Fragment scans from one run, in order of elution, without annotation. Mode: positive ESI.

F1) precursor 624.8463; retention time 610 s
1. 158.9660/29
2. 216.9203/37
3. 218.9221/19
4. 226.9488/68
5. 413.9724/8
6. 540.0108/16
7. 558.0114/11
8. 621.9477/13
9. 622.0299/100
10. 623.0338/18

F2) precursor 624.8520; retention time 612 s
1. 158.9393/10
2. 158.9639/63
3. 216.9224/59
4. 218.9087/22
5. 226.9520/100
6. 475.9955/9
7. 539.9855/12
8. 540.0106/16
9. 622.0287/96
10. 623.0360/28

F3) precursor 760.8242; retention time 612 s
1. 158.9639/23
2. 184.0714/7
3. 216.9216/35
4. 218.9245/12
5. 226.9513/100
6. 227.9548/7
7. 294.9339/5
8. 352.8947/13
9. 362.9396/9
10. 420.8846/7

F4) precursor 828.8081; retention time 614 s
1. 158.9655/12
2. 216.9199/59
3. 218.9218/22
4. 226.9497/100
5. 294.9395/14
6. 352.8835/26
7. 354.8973/8
8. 362.9283/12
9. 420.8855/20
10. 430.9096/8

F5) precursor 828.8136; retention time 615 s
1. 158.9658/19
2. 216.9234/43
3. 218.9202/13
4. 226.9519/100
5. 336.9265/9
6. 352.8990/18
7. 354.8957/9
8. 362.9215/16
9. 420.8550/9
10. 420.8859/13

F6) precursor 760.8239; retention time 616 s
1. 135.0051/7
2. 158.9653/30
3. 184.0749/10
4. 216.9227/42
5. 218.9206/10
6. 226.9049/8
7. 226.9505/100
8. 227.9575/7
9. 352.8927/12
10. 420.8704/10

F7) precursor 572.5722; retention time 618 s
1. 135.0002/11
2. 158.9681/6
3. 162.0417/8
4. 175.0356/8
5. 176.0671/13
6. 226.9552/18
7. 230.9773/7
8. 232.0584/6
9. 570.5627/12
10. 572.5728/100

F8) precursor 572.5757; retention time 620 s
1. 134.9931/5
2. 158.9568/8
3. 162.0507/7
4. 175.0290/11
5. 176.0714/15
6. 213.0202/5
7. 216.9127/6
8. 218.9156/5
9. 299.1263/8
10. 572.5758/100

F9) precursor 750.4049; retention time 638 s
1. 216.9195/7
2. 709.3820/100
3. 710.3831/55
4. 711.3824/50
5. 712.3812/21
6. 713.4006/5
7. 750.3949/4

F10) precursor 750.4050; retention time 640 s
1. 216.9206/4
2. 226.9537/8
3. 709.2328/5
4. 709.3777/100
5. 710.3827/37
6. 711.3768/49
7. 712.3139/5
8. 712.3809/14

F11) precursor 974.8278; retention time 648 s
1. 158.9685/7
2. 226.9070/8
3. 226.9497/100
4. 294.9466/14
5. 362.8784/8
6. 362.9282/53
7. 363.9337/7
8. 430.9137/37
9. 498.9034/14
10. 566.8611/7

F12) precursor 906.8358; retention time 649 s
1. 158.9656/13
2. 218.9230/5
3. 226.9509/100
4. 227.9597/8
5. 294.9397/14
6. 362.8580/5
7. 362.9213/34
8. 363.9243/7
9. 430.9221/30
10. 498.8986/10

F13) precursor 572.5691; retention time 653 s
1. 134.9910/4
2. 158.9599/13
3. 162.0461/9
4. 163.0006/5
5. 176.0692/8
6. 200.9511/4
7. 226.9534/8
8. 299.1234/7
9. 570.5095/5
10. 572.5743/100

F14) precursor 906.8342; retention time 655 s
1. 158.9619/8
2. 226.9523/100
3. 228.9606/4
4. 294.9403/11
5. 298.0303/6
6. 362.9225/37
7. 430.9150/25
8. 498.8974/6

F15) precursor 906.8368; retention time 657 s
1. 158.9632/7
2. 216.9232/5
3. 226.9519/100
4. 227.9529/6
5. 294.9236/11
6. 294.9433/14
7. 362.9264/36
8. 430.9154/34
9. 498.8960/11
10. 566.8754/4

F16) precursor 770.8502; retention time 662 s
1. 158.9628/24
2. 226.9519/100
3. 294.9425/8
4. 362.9279/16
5. 430.9065/8

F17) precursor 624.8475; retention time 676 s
1. 158.9623/16
2. 216.9191/18
3. 226.9464/39
4. 286.0522/9
5. 393.9618/10
6. 475.9993/10
7. 539.9911/15
8. 558.0165/10
9. 622.0354/100
10. 623.0280/19

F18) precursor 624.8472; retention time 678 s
1. 158.9653/14
2. 216.9163/23
3. 218.9118/11
4. 226.9490/37
5. 289.9524/8
6. 393.9373/8
7. 477.9755/10
8. 540.0089/21
9. 622.0257/100
10. 623.0047/22

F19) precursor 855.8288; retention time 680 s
1. 158.9594/11
2. 226.9501/100
3. 243.9419/22
4. 294.9255/12
5. 312.0452/15
6. 362.9169/11
7. 378.9163/11
8. 430.8986/12
9. 447.9070/9
10. 448.0057/9

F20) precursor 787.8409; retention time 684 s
1. 158.9582/13
2. 175.0245/16
3. 176.0751/12
4. 226.9507/100
5. 243.9440/13
6. 270.9873/13
7. 294.9405/12
8. 312.0475/17
9. 362.9094/10
10. 379.9185/11

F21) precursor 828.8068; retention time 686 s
1. 135.0036/10
2. 158.9538/13
3. 175.0320/12
4. 216.9249/32
5. 226.9497/100
6. 270.9684/10
7. 294.9297/17
8. 362.9193/11
9. 420.8791/12
10. 430.9077/16

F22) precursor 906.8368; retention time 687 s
1. 158.9652/9
2. 226.9506/100
3. 294.9375/12
4. 362.9221/31
5. 430.9166/26
6. 498.9041/9

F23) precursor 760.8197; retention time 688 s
1. 147.0022/10
2. 158.9617/22
3. 184.0762/15
4. 200.9547/13
5. 216.9224/42
6. 218.9200/22
7. 226.9515/100
8. 294.9457/13
9. 352.8950/17
10. 362.9242/12

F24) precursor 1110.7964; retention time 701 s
1. 158.9615/10
2. 226.9517/100
3. 294.9376/17
4. 362.9203/53
5. 363.9243/12
6. 430.9117/74
7. 498.9033/30
8. 566.8881/32
9. 634.8892/27
10. 702.8760/18

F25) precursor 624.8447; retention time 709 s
1. 158.9668/19
2. 216.9185/29
3. 226.9491/52
4. 311.9459/10
5. 477.9696/13
6. 539.9699/16
7. 540.0120/14
8. 558.0107/10
9. 622.0273/100
10. 623.0369/26

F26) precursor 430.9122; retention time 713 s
1. 158.9320/12
2. 158.9633/100
3. 162.0549/4
4. 226.9479/29

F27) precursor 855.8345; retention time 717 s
1. 158.9616/25
2. 176.0627/15
3. 226.9501/100
4. 243.9295/21
5. 270.9669/12
6. 311.0034/14
7. 312.0298/20
8. 362.9283/24
9. 430.9142/13
10. 447.8928/12

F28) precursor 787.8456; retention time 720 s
1. 135.0020/9
2. 158.9637/30
3. 176.0690/26
4. 200.9480/10
5. 226.9530/100
6. 243.9438/32
7. 270.9700/11
8. 294.9428/9
9. 312.0417/17
10. 362.9142/13

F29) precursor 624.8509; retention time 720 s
1. 158.9445/10
2. 158.9675/18
3. 216.9204/16
4. 226.9496/18
5. 393.9570/10
6. 475.9952/8
7. 540.0107/20
8. 622.0320/100
9. 622.9543/9
10. 623.0161/20

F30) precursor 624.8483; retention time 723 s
1. 158.9644/30
2. 216.8921/18
3. 216.9265/35
4. 218.9068/17
5. 226.9506/44
6. 415.9641/19
7. 540.0153/21
8. 558.0104/12
9. 622.0338/100
10. 623.0313/18

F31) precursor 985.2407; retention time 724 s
1. 158.9684/11
2. 200.9514/13
3. 226.9496/68
4. 294.9439/12
5. 299.0553/26
6. 356.0669/10
7. 359.0192/14
8. 362.9228/13
9. 429.0851/10
10. 985.2424/100

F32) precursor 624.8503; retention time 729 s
1. 158.9659/22
2. 200.9513/7
3. 216.9259/19
4. 218.9212/11
5. 226.9520/32
6. 478.0011/10
7. 540.0029/12
8. 621.8826/6
9. 622.0307/100
10. 623.0380/20

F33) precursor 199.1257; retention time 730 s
1. 148.9798/6
2. 150.9748/6
3. 153.0485/7
4. 157.0944/5
5. 169.0470/7
6. 169.0698/10
7. 169.0806/10
8. 181.1139/100
9. 182.1192/14
10. 183.1123/5

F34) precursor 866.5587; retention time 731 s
1. 146.9822/20
2. 158.9608/9
3. 200.9514/12
4. 218.9175/11
5. 226.9493/38
6. 336.9240/10
7. 420.8780/9
8. 584.2916/56
9. 585.2955/22
10. 866.5631/100

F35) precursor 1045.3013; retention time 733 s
1. 158.9659/10
2. 226.9487/100
3. 294.9373/10
4. 362.9249/45
5. 430.9124/47
6. 431.9284/9
7. 498.8965/27
8. 566.8870/14
9. 634.8781/11
10. 702.8599/10

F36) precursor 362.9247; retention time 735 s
1. 111.0824/4
2. 158.9292/11
3. 158.9619/100
4. 159.9756/5
5. 226.9509/31

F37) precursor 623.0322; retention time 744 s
1. 331.9570/15
2. 393.9675/27
3. 413.9778/13
4. 415.9733/16
5. 455.9866/18
6. 475.9932/21
7. 477.9895/36
8. 540.0061/100
9. 558.0164/33
10. 623.0336/88

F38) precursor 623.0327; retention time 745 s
1. 331.9520/15
2. 393.9696/21
3. 413.9773/15
4. 415.9717/16
5. 455.9859/25
6. 475.9952/27
7. 477.9886/33
8. 540.0051/100
9. 558.0179/31
10. 623.0316/92

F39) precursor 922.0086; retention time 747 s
1. 158.8893/4
2. 226.9520/6
3. 301.1080/7
4. 301.1442/14
5. 302.1360/6
6. 302.1609/4
7. 536.8327/4
8. 627.2613/4
9. 789.9777/5
10. 922.0103/100

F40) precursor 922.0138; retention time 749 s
1. 301.1416/14
2. 302.0764/3
3. 642.5948/3
4. 677.9438/3
5. 727.1626/3
6. 764.6190/3
7. 914.7328/3
8. 922.0139/100

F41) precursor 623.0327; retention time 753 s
1. 393.9715/22
2. 413.9724/15
3. 415.9746/12
4. 455.9861/22
5. 475.9961/23
6. 477.9907/35
7. 540.0056/92
8. 541.0101/10
9. 558.0157/34
10. 623.0318/100

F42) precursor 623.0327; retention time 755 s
1. 393.9720/22
2. 413.9796/16
3. 415.9691/14
4. 455.9890/23
5. 475.9959/23
6. 477.9904/41
7. 540.0043/100
8. 541.0125/14
9. 558.0172/29
10. 623.0319/97

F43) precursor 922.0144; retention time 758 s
1. 159.0654/2
2. 210.9540/2
3. 301.1433/14
4. 302.1495/4
5. 622.0425/4
6. 677.9477/2
7. 677.9780/3
8. 729.9218/2
9. 760.2277/2
10. 922.0146/100

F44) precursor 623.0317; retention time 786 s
1. 393.9703/23
2. 413.9763/15
3. 415.9720/15
4. 455.9885/22
5. 475.9931/24
6. 477.9894/42
7. 540.0065/100
8. 541.0084/12
9. 558.0176/32
10. 623.0326/86

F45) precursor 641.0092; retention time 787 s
1. 409.9145/20
2. 520.7110/19
3. 584.0194/19
4. 602.0228/100
5. 602.9993/19
6. 641.0128/23

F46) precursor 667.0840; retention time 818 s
1. 477.9884/4
2. 540.0085/13
3. 601.9933/4
4. 621.8688/6
5. 622.0291/100
6. 623.0188/14

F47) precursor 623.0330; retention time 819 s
1. 393.9697/24
2. 413.9756/15
3. 415.9731/13
4. 455.9850/20
5. 475.9954/25
6. 477.9883/41
7. 540.0062/100
8. 541.0109/12
9. 558.0178/29
10. 623.0325/83

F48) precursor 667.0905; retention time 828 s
1. 540.0096/10
2. 558.0226/5
3. 602.0584/5
4. 621.8787/4
5. 621.9296/11
6. 622.0327/100
7. 623.0344/22
8. 624.0311/6

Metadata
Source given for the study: animalia
Mass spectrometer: maXis
Preparation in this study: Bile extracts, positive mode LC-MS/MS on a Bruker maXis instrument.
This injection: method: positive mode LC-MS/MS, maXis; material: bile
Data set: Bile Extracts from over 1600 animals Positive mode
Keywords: Bile Acids, Animals, Bile Salts
